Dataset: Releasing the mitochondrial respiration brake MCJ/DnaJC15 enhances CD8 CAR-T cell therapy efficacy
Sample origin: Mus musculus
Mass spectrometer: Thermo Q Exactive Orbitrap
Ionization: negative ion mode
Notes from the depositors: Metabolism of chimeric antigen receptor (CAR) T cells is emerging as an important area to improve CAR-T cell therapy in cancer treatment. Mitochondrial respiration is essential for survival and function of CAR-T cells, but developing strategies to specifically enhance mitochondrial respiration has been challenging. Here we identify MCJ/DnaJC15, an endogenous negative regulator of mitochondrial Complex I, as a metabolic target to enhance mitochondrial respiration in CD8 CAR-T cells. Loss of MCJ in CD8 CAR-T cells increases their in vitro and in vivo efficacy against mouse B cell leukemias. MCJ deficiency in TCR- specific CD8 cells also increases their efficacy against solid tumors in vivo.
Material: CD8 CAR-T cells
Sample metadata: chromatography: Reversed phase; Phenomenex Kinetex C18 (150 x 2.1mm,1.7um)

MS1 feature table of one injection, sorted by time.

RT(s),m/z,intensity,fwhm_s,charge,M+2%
203,344.170,5.3e4,7,-,-
204,119.933,7.0e4,30,-,-
204,201.906,9.6e4,20,-,-
205,78.919,4.3e5,29,-,-
205,120.032,2.1e5,78,-,-
205,623.545,1.1e5,2,-,-
205,116.035,8.4e4,2,-,-
205,97.328,7.6e4,6,-,-
205,102.957,6.5e4,20,-,-
205,234.820,6.5e4,10,-,-
205,155.035,5.8e4,4,-,-
205,267.144,5.3e4,29,-,-
205,164.035,5.2e4,3,-,-
205,680.456,2.7e5,16,-,-
205,261.057,8.4e4,5,-,-
205,397.954,6.7e4,17,-,-
205,297.244,5.2e4,5,-,-
205,114.949,1.7e5,35,-,-
205,117.056,5.7e4,9,-,-
205,445.372,5.2e4,7,-,-
205,161.914,5.6e5,2,-,-
205,143.035,5.9e4,4,-,-
206,622.542,2.5e5,25,-,-
206,83.025,2.1e5,1,-,-
206,119.947,1.4e5,11,-,-
206,369.268,7.6e4,6,-,-
206,217.854,3.7e5,28,-,-
206,599.544,1.6e5,5,1,-
206,176.884,6.8e4,10,-,-
206,375.278,5.9e4,10,-,-
207,269.249,5.5e5,5,1,-
207,134.865,6.7e4,26,-,-
207,227.015,6.1e4,10,-,-
207,214.859,1.8e5,17,-,-
207,180.034,2.4e5,7,-,-
207,681.459,1.5e5,15,-,-
208,600.493,2.2e5,20,1,-
208,270.797,8.6e4,7,-,-
208,204.967,6.0e4,5,-,-
208,80.917,4.3e5,43,-,-
208,160.937,1.8e5,33,-,-
208,153.869,1.5e5,15,-,-
208,521.387,5.7e4,3,-,-
208,629.368,5.7e4,2,-,-
209,134.898,9.0e4,2,-,-
209,99.926,2.7e5,11,-,-
209,389.284,5.3e4,7,-,-
209,112.986,6.0e5,8,-,-
209,369.269,1.0e5,9,-,-
209,655.456,9.6e4,7,-,-
209,417.172,5.1e4,8,-,-
210,273.075,1.0e5,16,-,-
210,160.943,6.7e4,9,-,-
210,139.007,5.7e4,5,-,-
210,174.887,1.4e5,19,-,-
210,111.045,5.8e4,9,-,-
210,94.981,1.7e5,45,-,-
210,160.911,1.1e5,12,-,-
210,229.108,5.4e4,5,-,-
210,155.035,5.3e4,5,-,-
211,92.928,1.9e5,32,-,-
211,134.897,1.1e5,1,-,-
211,295.264,9.7e4,5,-,-
211,429.244,6.6e4,13,-,-
211,155.071,5.4e4,9,-,-
211,227.129,6.3e4,11,-,-
211,327.180,7.4e4,5,-,-
211,273.134,6.8e4,2,-,-
211,275.054,5.2e5,55,-,-
211,202.970,1.3e5,17,-,-
211,822.649,8.5e4,14,1,-
212,94.925,1.2e5,29,-,-
212,256.846,1.2e5,20,-,-
212,141.019,7.6e4,8,-,-
212,353.228,6.3e4,5,-,-
212,446.171,6.0e4,5,-,-
212,231.064,5.8e4,22,-,-
212,381.260,5.3e4,5,-,-
212,223.028,5.3e4,4,-,-
212,180.034,2.3e5,7,-,-
212,134.897,1.3e5,1,-,-
212,409.291,6.4e4,18,-,-
212,272.794,6.3e4,15,-,-
212,433.167,5.5e4,6,-,-
212,347.094,1.7e5,20,-,-
212,343.177,7.3e4,16,-,-
212,136.899,6.7e4,7,-,-
212,366.217,7.2e4,5,-,-
213,82.954,2.8e5,9,-,-
213,142.981,6.2e4,9,-,-
213,629.368,5.3e4,12,-,-
213,156.945,2.6e5,33,-,-
213,401.141,1.5e5,17,-,-
213,403.943,1.0e5,8,-,-
214,155.866,1.1e5,4,-,-
214,365.280,7.2e4,8,-,-
214,97.328,7.0e4,3,-,-
214,450.297,5.2e4,8,-,-
214,80.975,1.2e5,13,-,-
215,118.933,4.7e5,4,-,-
